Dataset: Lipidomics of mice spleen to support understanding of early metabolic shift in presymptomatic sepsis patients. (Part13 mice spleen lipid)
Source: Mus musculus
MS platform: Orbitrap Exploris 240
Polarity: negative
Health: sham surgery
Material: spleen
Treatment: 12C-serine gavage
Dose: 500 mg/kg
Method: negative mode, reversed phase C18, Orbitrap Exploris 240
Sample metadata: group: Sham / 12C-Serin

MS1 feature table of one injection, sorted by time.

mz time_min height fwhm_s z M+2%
796.584 13.39 1.5e5 10 - -
846.607 13.39 1.5e5 5 - -
599.528 13.39 1.5e5 7 - -
229.874 13.39 1.4e5 8 - -
365.884 13.39 1.2e5 10 - -
1016.197 13.40 8.0e5 8 1 -
1233.198 13.40 4.8e5 8 1 -
1293.165 13.40 3.0e5 17 1 -
1156.184 13.40 2.9e5 6 - -
860.597 13.40 1.9e5 5 - -
1011.131 13.40 1.6e5 3 - -
226.966 13.40 1.5e5 6 - -
1158.176 13.40 1.5e5 12 - -
626.547 13.40 1.4e5 11 - -
1115.055 13.40 1.3e5 5 - -
1162.053 13.41 7.3e5 5 1 45
1160.054 13.41 5.4e5 5 1 -
1170.084 13.41 3.5e5 5 1 100
1084.151 13.41 3.4e5 5 - -
954.124 13.41 2.8e5 5 1 77
908.533 13.41 2.8e5 3 - -
953.123 13.41 2.7e5 5 - -
610.560 13.41 1.8e5 8 - -
202.073 13.41 1.6e5 5 - -
608.193 13.41 1.2e5 5 - -
1179.194 13.42 5.8e5 10 1 58
936.111 13.42 5.7e5 6 - -
914.549 13.42 3.8e5 5 1 -
818.627 13.42 3.7e5 7 - -
843.658 13.42 3.2e5 5 1 -
1152.024 13.42 2.6e5 5 1 73
976.519 13.42 2.4e5 4 - -
828.591 13.42 2.2e5 3 - -
1174.193 13.42 2.0e5 5 - -
870.562 13.42 1.9e5 3 - -
863.550 13.42 1.4e5 3 - -
239.949 13.42 1.3e5 15 - -
1019.221 13.43 8.6e5 3 1 67
256.955 13.43 2.9e5 18 - -
808.586 13.43 2.3e5 3 - -
743.138 13.43 2.2e5 5 - -
1214.155 13.43 2.2e5 14 - -
744.139 13.43 2.1e5 3 - -
807.609 13.43 1.3e5 3 - -
805.592 13.43 1.3e5 4 - -
494.106 13.44 1.1e5 3 - -
995.259 13.45 4.5e5 3 1 92
1178.776 13.45 3.8e5 3 1 -
910.653 13.45 3.4e5 5 1 -
252.996 13.45 1.2e5 7 - -
618.221 13.45 1.1e5 3 - -
221.889 13.46 1.4e5 12 - -
692.340 13.47 6.8e5 4 1 -
1125.174 13.47 1.8e5 7 - -
514.893 13.47 1.5e5 8 - -
576.863 13.47 1.4e5 8 - -
368.889 13.47 1.4e5 18 - -
1055.091 13.48 2.7e5 6 1 -
1215.140 13.48 2.5e5 7 1 75
372.901 13.48 1.5e5 10 - -
1153.187 13.50 8.2e5 5 - -
1151.188 13.50 6.1e5 5 1 -
1037.197 13.50 5.3e5 4 1 75
1041.194 13.50 3.3e5 3 - -
1206.098 13.50 3.0e5 3 1 -
1114.124 13.50 3.0e5 5 - -
702.544 13.50 3.0e5 4 - -
1057.089 13.50 3.0e5 4 - -
1126.177 13.50 2.2e5 9 1 -
1116.137 13.50 1.9e5 8 - -
1024.176 13.51 7.9e5 6 - -
1155.185 13.51 4.3e5 12 - -
881.140 13.51 3.5e5 3 - -
1099.188 13.51 2.1e5 5 - -
1102.164 13.51 2.1e5 4 1 -
624.557 13.51 1.9e5 3 - -
1132.139 13.51 1.4e5 6 - -
242.943 13.52 5.8e5 92 - -
894.658 13.52 2.4e5 5 1 -
848.578 13.53 3.8e5 4 1 -
378.918 13.53 3.2e5 25 - -
746.136 13.53 3.1e5 3 - -
310.931 13.53 2.9e5 33 - -
248.960 13.53 2.6e5 19 - -
868.643 13.53 2.3e5 5 - -
1035.090 13.53 2.1e5 3 - -
1239.172 13.53 1.8e5 3 - -
1267.228 13.53 1.6e5 4 - -
225.897 13.53 1.2e5 18 - -
593.122 13.54 8.0e5 4 1 38
1040.121 13.54 6.4e5 3 1 -
1032.091 13.54 5.7e5 3 1 -
1030.094 13.54 4.9e5 3 - -
964.210 13.54 4.2e5 3 - -
833.189 13.54 3.3e5 4 - -
835.188 13.54 2.7e5 8 - -
796.546 13.55 2.2e5 5 - -
508.876 13.55 1.7e5 21 - -
316.948 13.55 1.4e5 7 - -
758.569 13.55 1.4e5 5 - -
1118.143 13.56 8.4e5 3 1 -
1123.143 13.56 5.1e5 3 - -
1128.174 13.57 8.6e5 2 1 -
1084.185 13.57 6.7e5 3 - -
1154.188 13.57 5.6e5 9 - -
872.681 13.57 2.4e5 3 - -
1132.174 13.57 2.3e5 2 - -
1157.178 13.57 2.3e5 3 - -
446.905 13.57 1.7e5 19 - -
421.226 13.57 1.2e5 10 - -
921.150 13.58 2.8e5 3 - -
804.590 13.59 8.2e5 5 1 28
846.562 13.59 3.8e5 3 - -
1002.598 13.59 3.1e5 6 - -
1055.620 13.60 5.5e5 5 1 -
942.646 13.60 3.9e5 4 - -
1071.167 13.60 3.5e5 6 1 92
1198.286 13.60 3.3e5 5 - -
201.071 13.60 3.0e5 5 - -
227.492 13.60 3.0e5 5 - -
1221.182 13.60 2.5e5 5 - -
915.632 13.62 5.5e5 5 1 50
874.665 13.62 5.3e5 5 - -
1016.726 13.62 4.9e5 3 1 -
203.074 13.62 4.5e5 6 - -
1285.284 13.62 4.2e5 4 1 -
877.214 13.62 4.0e5 3 - -
878.213 13.62 3.7e5 3 - -
389.094 13.62 3.5e5 3 - -
983.619 13.62 3.4e5 6 - -
1288.273 13.62 3.4e5 3 - -
1123.609 13.62 2.9e5 6 - -
971.655 13.62 2.4e5 5 - -
1061.637 13.63 4.2e5 5 - -
909.635 13.63 3.8e5 5 - -
1222.185 13.63 3.5e5 6 - -
936.111 13.63 2.8e5 5 - -
941.637 13.63 2.8e5 5 - -
860.638 13.64 5.7e5 5 1 -
1258.144 13.64 2.9e5 8 - -
1323.189 13.64 2.6e5 5 1 -
754.575 13.64 2.6e5 12 - -
1326.190 13.64 2.2e5 5 - -
907.227 13.65 7.3e5 4 1 -
1252.147 13.65 7.0e5 7 1 -
861.182 13.65 5.2e5 4 - -
862.184 13.65 5.0e5 2 1 -
1022.219 13.65 4.8e5 4 1 -
834.622 13.65 4.1e5 3 1 -
1101.184 13.65 2.8e5 9 1 58
1314.159 13.65 2.5e5 2 - -
1158.174 13.65 2.2e5 5 - -
1012.131 13.65 1.7e5 3 - -
889.616 13.65 1.6e5 3 - -
833.189 13.65 1.5e5 3 - -
1098.203 13.66 6.9e5 7 1 85
943.203 13.66 6.3e5 4 1 -
1097.202 13.66 5.5e5 7 - -
1151.188 13.66 5.4e5 5 - -
969.229 13.66 4.1e5 3 - -
967.634 13.66 3.3e5 3 - -
1181.203 13.66 3.3e5 5 1 57
730.575 13.66 2.7e5 4 1 -
1009.130 13.66 2.3e5 3 1 -
1072.167 13.66 2.2e5 2 - -
937.108 13.66 1.8e5 4 - -
971.224 13.66 1.7e5 3 - -
567.088 13.66 1.0e5 3 - -
657.512 13.67 3.2e5 3 - -
729.473 13.67 3.0e5 3 1 -
491.359 13.67 2.9e5 15 - -
968.226 13.67 2.8e5 3 - -
493.242 13.67 2.4e5 6 - -
1215.156 13.67 1.5e5 5 - -
231.932 13.67 1.3e5 16 - -
1161.225 13.68 6.1e5 5 1 -
1160.238 13.68 4.0e5 5 - -
1159.237 13.68 3.3e5 5 - -
221.025 13.68 3.1e5 16 - -
728.341 13.68 2.9e5 3 - -
730.338 13.68 2.6e5 4 - -
740.367 13.68 2.2e5 3 - -
299.002 13.68 1.9e5 7 - -
1227.220 13.68 1.7e5 5 1 -
739.373 13.68 1.4e5 3 - -
225.897 13.69 1.3e5 11 - -
1370.150 13.69 1.2e5 6 1 -
1239.172 13.69 1.1e5 5 - -
1279.097 13.70 6.2e5 7 1 46
780.591 13.70 6.1e5 5 1 16
1277.096 13.70 4.3e5 6 1 -
886.653 13.70 2.3e5 6 1 -
210.950 13.70 2.2e5 16 - -
221.843 13.70 1.8e5 14 - -
1293.168 13.70 1.6e5 6 - -
1214.156 13.70 1.5e5 7 - -
848.577 13.70 1.1e5 3 - -
256.955 13.71 1.7e5 16 - -
263.889 13.71 1.4e5 13 - -
844.605 13.71 1.4e5 5 1 -
755.578 13.71 1.3e5 4 - -
229.921 13.71 1.2e5 16 - -
883.691 13.71 1.1e5 5 - -
346.018 13.71 1.1e5 14 - -
219.845 13.72 2.7e5 15 - -
769.622 13.72 1.8e5 4 1 -
215.868 13.72 1.5e5 10 - -
806.606 13.72 1.4e5 7 1 -
1084.148 13.73 3.4e5 3 - -
936.669 13.73 2.5e5 5 1 -
1207.059 13.73 2.1e5 3 1 37
733.543 13.73 1.6e5 3 1 -
1066.090 13.73 1.5e5 3 - -
1205.059 13.73 1.4e5 3 1 -
1068.086 13.73 1.4e5 3 1 -
804.372 13.73 1.3e5 4 1 101
1216.159 13.73 1.1e5 3 - -
1076.116 13.75 5.4e5 4 1 68
1065.222 13.75 5.2e5 3 1 78
1074.115 13.75 4.2e5 3 1 -
341.049 13.75 1.4e5 14 - -
1297.107 13.75 1.1e5 7 - -
1042.121 13.77 7.4e5 3 1 40
1040.122 13.77 5.8e5 4 1 -
1051.152 13.77 3.9e5 4 1 34
964.210 13.77 3.8e5 5 - -
1050.150 13.77 3.7e5 5 - -
977.230 13.77 3.6e5 4 1 72
715.573 13.77 1.8e5 3 1 -
661.109 13.77 1.8e5 4 1 46
1030.092 13.77 1.6e5 3 1 -
910.652 13.77 1.6e5 5 - -
1035.089 13.77 1.4e5 3 - -
1072.169 13.77 1.3e5 5 - -
1174.194 13.77 1.2e5 4 - -
365.884 13.77 1.2e5 11 - -
1381.219 13.77 1.1e5 13 - -
265.148 13.77 1.1e5 9 - -
1152.188 13.78 5.9e5 4 - -
1180.206 13.78 3.4e5 3 - -
521.083 13.78 3.0e5 4 1 31
1390.003 13.78 2.9e5 8 1 78
1032.091 13.78 2.8e5 3 1 46
861.184 13.78 2.2e5 4 1 62
1031.158 13.78 1.5e5 3 - -
371.900 13.78 1.2e5 15 - -
748.135 13.78 1.1e5 3 - -
217.866 13.78 1.0e5 14 - -
1388.003 13.79 1.5e5 7 1 -
1194.097 13.79 1.2e5 7 - -
1340.068 13.79 1.1e5 9 - -
1282.112 13.79 1.0e5 7 1 -
259.934 13.79 1.0e5 14 - -
1156.188 13.80 2.8e5 10 - -
205.840 13.80 2.1e5 9 - -
207.837 13.80 2.1e5 10 - -
1174.109 13.80 1.2e5 8 1 -
1075.188 13.80 1.1e5 7 - -
219.892 13.80 1.1e5 5 - -
949.163 13.81 4.8e5 5 1 69
1039.216 13.81 3.1e5 7 - -
1077.188 13.81 2.0e5 5 1 -
912.670 13.81 1.6e5 5 - -
1176.103 13.81 1.6e5 6 1 -
1076.188 13.81 1.3e5 7 - -
1323.105 13.81 1.0e5 3 - -
664.589 13.82 7.7e5 4 1 11
628.544 13.82 6.0e5 3 1 31
655.563 13.82 5.7e5 3 1 -
1040.215 13.82 3.6e5 6 1 55
772.586 13.82 3.4e5 5 1 -
654.560 13.82 2.9e5 4 - -
1325.106 13.82 1.5e5 6 1 -
706.560 13.83 3.3e5 3 1 -
732.576 13.83 1.8e5 4 1 -
1006.619 13.83 1.3e5 4 - -
1330.034 13.83 1.1e5 5 1 -
682.581 13.83 1.0e5 3 - -
1091.221 13.84 7.6e5 3 1 -
990.646 13.84 5.7e5 3 1 18
1145.089 13.84 3.6e5 5 1 102
1101.254 13.84 3.0e5 4 1 77
1121.243 13.84 2.8e5 3 1 48
461.116 13.84 2.5e5 4 1 -
1379.108 13.84 2.5e5 5 1 -
912.625 13.84 2.5e5 3 1 54
1400.031 13.84 2.5e5 3 1 71
984.631 13.84 2.4e5 3 1 -
1265.230 13.84 2.3e5 6 - -
567.088 13.84 2.1e5 3 1 -
927.678 13.84 2.0e5 5 1 -
939.644 13.84 1.9e5 3 1 -
953.589 13.84 1.9e5 3 1 -
1009.129 13.84 1.7e5 4 1 88
1399.033 13.84 1.7e5 8 - -
980.615 13.84 1.6e5 4 1 -
943.561 13.84 1.5e5 4 1 -
1074.602 13.84 1.5e5 3 - -
1056.047 13.84 1.4e5 3 1 -
938.633 13.84 1.4e5 3 - -
1055.044 13.84 1.3e5 7 - -
1193.098 13.84 1.2e5 10 - -
968.649 13.84 1.0e5 3 - -
798.601 13.86 2.2e5 5 1 -
867.649 13.86 1.9e5 3 1 -
803.105 13.86 1.9e5 4 - -
1058.633 13.86 1.5e5 3 1 -
607.328 13.86 1.2e5 14 - -
933.530 13.86 1.2e5 3 - -
1398.031 13.86 1.2e5 7 - -
896.643 13.87 7.7e5 3 1 13
1263.139 13.87 2.8e5 8 - -
1249.216 13.87 2.7e5 5 1 43
1247.217 13.87 2.2e5 3 1 -
833.674 13.87 1.9e5 4 - -
261.892 13.87 1.8e5 14 - -
1429.117 13.87 1.5e5 12 - -
1163.216 13.87 1.3e5 5 - -
1021.576 13.87 1.2e5 3 - -
886.610 13.87 1.1e5 3 - -
271.921 13.87 1.0e5 14 - -
964.631 13.88 1.9e5 3 1 -
502.138 13.88 1.4e5 14 - -
1383.871 13.88 1.4e5 3 1 38
492.108 13.88 1.1e5 13 - -
804.581 13.89 2.3e5 5 - -
848.614 13.89 2.3e5 3 1 -
1303.208 13.89 1.3e5 3 - -
1380.220 13.89 1.2e5 15 - -
494.106 13.89 1.1e5 7 - -
1190.226 13.89 1.0e5 9 - -
703.581 13.90 5.4e5 3 1 -
806.607 13.90 5.2e5 4 1 -
771.460 13.90 2.5e5 3 - -
1264.142 13.91 3.1e5 11 1 73
664.588 13.92 7.0e5 3 1 -
310.931 13.92 3.5e5 214 - -
1351.165 13.92 2.4e5 6 1 96
1273.305 13.93 6.2e5 3 1 101
951.232 13.93 6.0e5 3 1 69
1346.226 13.93 5.9e5 5 1 -
1037.234 13.93 4.8e5 3 1 -
1388.171 13.93 3.7e5 5 1 52
203.074 13.93 3.3e5 5 - -
1364.143 13.93 3.0e5 5 1 74
1011.200 13.93 2.9e5 6 1 89
201.071 13.93 2.8e5 3 - -
288.936 13.93 2.6e5 10 - -
1041.230 13.93 2.4e5 5 - -
227.493 13.93 2.2e5 3 - -
1027.241 13.93 2.0e5 3 1 -
803.104 13.93 1.8e5 5 1 -
1260.287 13.93 1.8e5 4 1 -
582.880 13.93 1.6e5 7 - -
1355.181 13.93 1.6e5 6 - -
1099.271 13.93 1.5e5 5 - -
576.863 13.93 1.4e5 6 - -
436.877 13.93 1.4e5 6 - -
241.056 13.94 8.7e5 3 - -
1097.201 13.94 7.2e5 5 - -
789.143 13.94 5.1e5 3 - -
1350.215 13.94 3.9e5 4 - -
1102.256 13.94 3.7e5 4 1 41
1262.284 13.94 3.1e5 4 - -
1361.294 13.94 2.9e5 4 1 73
1101.257 13.94 2.8e5 4 - -
935.110 13.94 2.2e5 4 - -
1325.186 13.94 2.2e5 5 - -
440.888 13.94 2.1e5 30 - -
372.901 13.94 1.7e5 25 - -
1181.185 13.94 1.4e5 15 - -
937.110 13.94 1.4e5 5 - -
299.918 13.94 1.1e5 7 - -
1098.202 13.95 8.2e5 4 1 71
521.082 13.95 5.7e5 3 1 -
913.661 13.95 5.6e5 4 1 -
1152.188 13.95 4.4e5 7 - -
368.889 13.95 1.5e5 78 - -
824.615 13.95 1.2e5 5 - -
232.915 13.95 1.2e5 89 - -
1151.187 13.96 3.7e5 8 - -
1155.183 13.96 3.7e5 10 - -
1179.177 13.97 4.4e5 11 - -
1183.268 13.99 7.8e5 3 1 85
1203.179 13.99 7.2e5 5 1 -
1192.163 13.99 6.4e5 3 1 -
1202.192 13.99 4.6e5 3 - -
1277.100 13.99 4.3e5 14 1 -
1282.099 13.99 1.9e5 5 - -
1240.142 13.99 1.1e5 5 - -
1236.248 13.99 1.0e5 3 - -
504.864 13.99 1.0e5 12 - -
1216.238 13.99 9.9e4 3 - -
1184.132 14.00 3.5e5 3 1 76
1182.126 14.00 1.6e5 3 1 -
808.619 14.00 1.2e5 4 1 -
1222.143 14.02 1.5e5 3 - -
807.610 14.02 1.4e5 5 - -
1379.221 14.02 1.0e5 12 1 -
971.191 14.03 1.8e5 5 - -
